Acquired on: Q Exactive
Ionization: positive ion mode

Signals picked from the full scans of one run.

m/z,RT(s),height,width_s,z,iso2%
550.205,584,1.5e6,12,1,-
148.056,584,1.4e6,15,-,-
161.129,584,6.7e5,18,-,-
148.014,584,5.6e5,16,-,-
71.073,584,5.5e5,10,-,-
80.973,584,4.9e5,7,-,-
185.070,586,2.5e6,12,-,-
242.126,586,9.7e5,13,-,-
86.096,586,9.6e5,13,-,-
262.050,587,7.1e6,43,-,-
118.086,587,2.2e6,25,-,-
184.005,587,2.1e6,12,-,-
184.142,587,1.4e6,9,-,-
389.120,589,1.8e6,19,1,-
427.105,589,1.1e6,15,1,-
134.045,589,9.0e5,6,-,-
395.160,589,7.7e5,26,-,-
184.099,589,6.4e5,12,-,-
84.044,591,7.4e6,13,-,-
102.055,591,3.1e6,7,-,-
222.029,591,5.0e5,26,-,-
88.039,596,5.9e5,9,-,-
184.137,596,5.2e5,9,-,-
263.087,596,5.1e5,18,-,-
134.045,597,5.4e6,12,1,-
139.055,597,1.0e6,13,-,-
378.068,600,5.0e5,12,-,-
173.021,602,9.3e5,12,-,-
172.072,605,1.6e6,15,1,-
118.086,606,2.2e6,15,-,-
181.083,606,1.9e6,15,-,-
166.071,608,1.9e7,21,1,1
428.036,608,3.5e6,16,1,3
250.092,609,6.9e5,15,1,-
205.082,611,5.9e5,15,1,-
131.118,614,2.6e6,27,1,-
118.086,614,2.4e6,10,-,-
104.107,614,1.2e6,41,-,-
138.055,614,6.9e5,6,-,-
245.113,615,1.4e6,15,1,-
